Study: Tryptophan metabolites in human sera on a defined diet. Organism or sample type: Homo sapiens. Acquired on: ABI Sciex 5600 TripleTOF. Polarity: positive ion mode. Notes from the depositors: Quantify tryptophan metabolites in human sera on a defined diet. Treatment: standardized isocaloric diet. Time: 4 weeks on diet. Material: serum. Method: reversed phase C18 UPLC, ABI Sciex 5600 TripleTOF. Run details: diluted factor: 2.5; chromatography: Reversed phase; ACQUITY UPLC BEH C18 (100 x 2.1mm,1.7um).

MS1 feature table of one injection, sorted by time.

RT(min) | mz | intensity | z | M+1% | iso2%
7.40 | 153.105 | 1.0e3 | - | - | -
7.40 | 107.094 | 1.0e3 | - | - | -
7.40 | 135.092 | 9.1e2 | - | - | -
7.44 | 171.118 | 7.0e3 | - | - | -
7.44 | 211.116 | 6.3e3 | - | - | -
7.44 | 125.107 | 5.3e3 | - | - | -
7.44 | 273.200 | 3.3e3 | - | - | -
7.44 | 187.115 | 2.1e3 | - | - | -
7.44 | 169.103 | 1.9e3 | - | - | -
7.52 | 255.149 | 2.6e4 | 1 | 13 | -
7.52 | 215.151 | 1.9e4 | 1 | 12 | -
7.52 | 235.167 | 9.1e3 | - | - | -
7.52 | 233.164 | 4.1e3 | 1 | 14 | -
7.52 | 186.168 | 3.8e3 | 1 | 15 | -
7.52 | 129.067 | 2.6e3 | - | - | -
7.52 | 327.115 | 2.3e3 | - | - | -
7.52 | 197.137 | 1.1e3 | 1 | 13 | -
7.59 | 300.179 | 1.0e3 | 1 | 22 | 11
7.63 | 208.153 | 2.5e3 | 1 | 14 | -
7.63 | 169.139 | 1.4e3 | 1 | 18 | -
7.67 | 273.200 | 2.7e4 | - | - | -
7.67 | 317.226 | 1.9e4 | 1 | 22 | -
7.67 | 255.187 | 1.4e4 | - | - | -
7.67 | 152.031 | 5.2e3 | - | - | -
7.67 | 169.103 | 1.6e3 | - | - | -
7.67 | 187.116 | 1.4e3 | - | - | -
7.67 | 195.119 | 1.2e3 | - | - | -
7.82 | 299.179 | 1.4e3 | - | - | -
7.98 | 333.183 | 7.8e3 | - | - | -
7.98 | 335.186 | 1.1e3 | - | - | -
8.01 | 367.183 | 1.3e4 | - | - | -
8.01 | 371.298 | 1.6e3 | - | - | -
8.05 | 195.119 | 1.1e3 | - | - | -
8.13 | 180.156 | 4.7e3 | - | - | -
8.13 | 153.142 | 1.3e3 | - | - | -
8.13 | 302.266 | 1.2e3 | - | - | -
8.13 | 267.151 | 9.8e2 | - | - | -
8.17 | 198.169 | 3.0e4 | 1 | 18 | -
8.17 | 238.167 | 1.4e4 | - | - | -
8.17 | 170.171 | 2.6e3 | - | - | -
8.17 | 135.129 | 9.6e2 | - | - | -
8.24 | 237.136 | 2.1e3 | - | - | -
8.32 | 139.124 | 1.4e3 | - | - | -
8.55 | 367.183 | 1.5e4 | - | - | -
8.55 | 331.245 | 3.4e3 | 1 | 21 | -
8.55 | 341.132 | 1.8e3 | 1 | 26 | -
8.55 | 299.173 | 1.2e3 | 1 | 28 | -
8.63 | 300.099 | 4.7e3 | - | - | -
8.66 | 229.168 | 5.6e4 | 1 | 25 | 5
8.66 | 269.166 | 3.4e4 | 1 | 27 | 5
8.66 | 171.119 | 6.7e3 | - | - | -
8.66 | 125.107 | 2.9e3 | - | - | -
8.66 | 285.137 | 2.1e3 | 1 | 16 | 10
8.66 | 228.448 | 1.5e3 | - | - | -
8.66 | 211.155 | 1.4e3 | 1 | 13 | -
8.66 | 315.170 | 1.2e3 | - | - | -
8.74 | 227.199 | 7.4e4 | - | - | -
8.74 | 249.184 | 3.8e4 | - | - | -
8.74 | 200.185 | 1.7e4 | - | - | -
8.74 | 210.170 | 1.2e4 | - | - | -
8.74 | 183.156 | 2.4e3 | - | - | -
8.74 | 185.135 | 1.4e3 | - | - | -
8.74 | 313.197 | 9.6e2 | - | - | -
8.89 | 292.221 | 3.6e3 | - | - | -
8.89 | 270.236 | 1.7e3 | - | - | -
8.89 | 252.224 | 1.3e3 | - | - | -
8.89 | 464.247 | 1.0e3 | - | - | -
8.93 | 314.268 | 3.1e3 | - | - | -
8.97 | 333.254 | 2.2e3 | - | - | -
9.05 | 222.170 | 1.3e4 | 1 | 13 | -
9.05 | 200.185 | 1.2e4 | 1 | 14 | -
9.05 | 240.183 | 1.1e3 | - | - | -
9.09 | 183.156 | 4.6e3 | 1 | 13 | -
9.09 | 165.143 | 1.3e3 | - | - | -
9.09 | 147.130 | 9.3e2 | 1 | 19 | -
9.12 | 158.976 | 1.9e3 | - | - | -
9.12 | 364.262 | 1.5e3 | - | - | -
9.20 | 119.096 | 9.7e2 | - | - | -
9.24 | 292.221 | 2.3e3 | - | - | -
9.24 | 271.234 | 1.6e3 | - | - | -
9.24 | 270.235 | 1.1e3 | - | - | -
9.32 | 212.186 | 3.6e4 | - | - | -
9.32 | 231.202 | 2.5e3 | - | - | -
9.32 | 295.184 | 1.4e3 | - | - | -
9.39 | 223.118 | 6.9e3 | - | - | -
9.39 | 201.133 | 2.5e3 | - | - | -
9.43 | 209.139 | 2.6e3 | - | - | -
9.43 | 319.235 | 1.6e3 | - | - | -
9.47 | 285.249 | 1.4e3 | - | - | -
9.55 | 234.171 | 1.0e3 | - | - | -
9.55 | 292.221 | 1.0e3 | - | - | -
9.66 | 243.185 | 1.3e4 | 1 | 23 | -
9.66 | 261.198 | 7.1e3 | 1 | 19 | -
9.66 | 157.101 | 2.8e3 | - | - | -
9.70 | 283.183 | 1.5e4 | 1 | 31 | -
9.74 | 328.286 | 1.6e3 | - | - | -
9.74 | 229.168 | 1.1e3 | - | - | -
9.78 | 347.270 | 2.2e4 | - | - | -
9.78 | 325.285 | 2.0e4 | 1 | 30 | -
9.85 | 327.215 | 1.8e4 | 1 | 18 | 4
9.85 | 287.217 | 1.1e4 | 1 | 17 | 3
9.93 | 241.216 | 7.6e4 | - | - | -
9.93 | 263.202 | 4.2e4 | - | - | -
9.93 | 214.202 | 1.7e4 | 1 | 14 | -
9.93 | 224.188 | 1.2e4 | - | - | -
9.93 | 285.249 | 5.0e3 | - | - | -
9.93 | 197.174 | 1.9e3 | - | - | -
10.01 | 243.185 | 7.8e3 | 1 | 19 | -
10.01 | 283.183 | 7.4e3 | 1 | 17 | -
10.01 | 327.215 | 5.0e3 | - | - | -
10.01 | 287.217 | 2.4e3 | - | - | -
10.01 | 185.136 | 2.3e3 | - | - | -
10.01 | 125.107 | 1.3e3 | - | - | -
10.01 | 315.169 | 1.1e3 | - | - | -
10.04 | 199.153 | 1.8e3 | - | - | -
10.04 | 153.141 | 1.0e3 | - | - | -
10.27 | 350.270 | 1.0e3 | 1 | 25 | -
10.31 | 327.216 | 3.9e3 | - | - | -
10.31 | 295.185 | 1.7e3 | 1 | 17 | -
10.31 | 315.170 | 1.5e3 | - | - | -
10.31 | 435.335 | 1.4e3 | - | - | -
10.39 | 237.135 | 4.3e3 | - | - | -
10.39 | 215.150 | 2.6e3 | - | - | -
10.39 | 254.200 | 2.0e3 | - | - | -
10.39 | 330.300 | 1.5e3 | - | - | -
10.39 | 383.335 | 1.2e3 | - | - | -
10.39 | 68.016 | 1.1e3 | - | - | -
10.43 | 214.203 | 2.3e4 | 1 | 14 | 1
10.43 | 236.187 | 2.2e4 | 1 | 12 | -
10.43 | 197.174 | 5.6e3 | 1 | 14 | -
10.43 | 179.161 | 2.6e3 | 1 | 12 | -
10.43 | 161.147 | 1.4e3 | - | - | -
10.43 | 213.169 | 9.5e2 | - | - | -
10.47 | 226.203 | 5.9e4 | - | - | -
10.47 | 266.201 | 2.9e4 | - | - | -
10.47 | 54.012 | 1.3e4 | - | - | -
10.47 | 359.276 | 2.3e3 | - | - | -
10.50 | 252.183 | 2.2e3 | - | - | -
10.50 | 112.965 | 1.7e3 | - | - | -
10.50 | 368.284 | 1.5e3 | - | - | -
10.50 | 407.338 | 1.2e3 | - | - | -
10.70 | 339.303 | 5.6e3 | - | - | -
10.70 | 362.292 | 3.1e3 | - | - | -
10.70 | 341.233 | 1.2e3 | - | - | -
10.70 | 352.287 | 1.1e3 | - | - | -
10.73 | 427.245 | 3.3e3 | - | - | -
10.73 | 342.304 | 3.2e3 | - | - | -
10.73 | 369.233 | 3.0e3 | - | - | -
10.73 | 172.150 | 1.2e3 | - | - | -
10.81 | 297.200 | 1.4e5 | 1 | 34 | -
10.81 | 257.202 | 1.4e5 | - | - | -
10.81 | 275.215 | 1.1e5 | 1 | 26 | 2
10.81 | 258.207 | 5.9e4 | - | - | -
10.81 | 171.119 | 2.4e4 | - | - | -
10.81 | 125.107 | 6.5e3 | - | - | -
10.81 | 239.190 | 6.2e3 | 1 | 12 | -
10.81 | 328.135 | 3.8e3 | 1 | 18 | -
10.81 | 320.280 | 3.1e3 | - | - | -
10.81 | 313.176 | 3.0e3 | 1 | 13 | 24
10.81 | 221.177 | 1.6e3 | - | - | -
10.89 | 341.233 | 1.3e3 | 1 | 31 | -
10.93 | 290.302 | 1.7e3 | - | - | -
10.96 | 246.179 | 3.1e3 | 1 | 17 | -
10.96 | 407.336 | 1.6e3 | - | - | -
10.96 | 367.339 | 1.2e3 | - | - | -
10.96 | 236.188 | 1.1e3 | - | - | -
11.00 | 455.280 | 9.4e2 | - | - | -
11.04 | 255.235 | 1.9e4 | - | - | -
11.04 | 277.220 | 1.5e4 | - | - | -
11.04 | 257.204 | 1.2e4 | 1 | 18 | -
11.04 | 297.201 | 1.0e4 | 1 | 19 | -
11.04 | 228.220 | 3.0e3 | - | - | -
11.08 | 238.206 | 2.2e3 | - | - | -
11.08 | 401.263 | 1.8e3 | 1 | 31 | -
11.08 | 158.977 | 1.3e3 | - | - | -
11.08 | 315.215 | 1.0e3 | - | - | -
11.12 | 324.216 | 2.0e3 | 1 | 25 | -
11.12 | 296.291 | 1.8e3 | - | - | -
11.16 | 283.184 | 2.2e3 | 1 | 28 | -
11.16 | 243.185 | 1.1e3 | - | - | -
11.27 | 381.280 | 3.2e3 | - | - | -
11.31 | 96.969 | 1.5e3 | - | - | -
11.35 | 278.205 | 3.1e3 | - | - | -
11.35 | 397.231 | 9.2e2 | - | - | -
11.42 | 375.305 | 1.8e4 | 1 | 25 | 4
11.42 | 353.320 | 1.1e4 | - | - | -
11.50 | 485.294 | 1.2e3 | - | - | -
11.54 | 441.263 | 3.7e3 | 1 | 28 | -
11.54 | 401.265 | 1.3e3 | 1 | 25 | -
11.58 | 240.222 | 1.1e4 | - | - | -
11.58 | 356.321 | 4.4e3 | - | - | -
11.58 | 336.290 | 3.2e3 | - | - | -
11.65 | 158.169 | 1.2e3 | - | - | -
11.69 | 228.220 | 1.3e4 | 1 | 16 | -
11.69 | 250.205 | 1.3e4 | 1 | 25 | -
11.69 | 229.168 | 4.2e3 | - | - | -
11.69 | 211.191 | 2.6e3 | - | - | -
11.69 | 193.178 | 2.4e3 | 1 | 10 | -
11.69 | 268.219 | 2.0e3 | - | - | -
11.69 | 175.165 | 1.6e3 | - | - | -
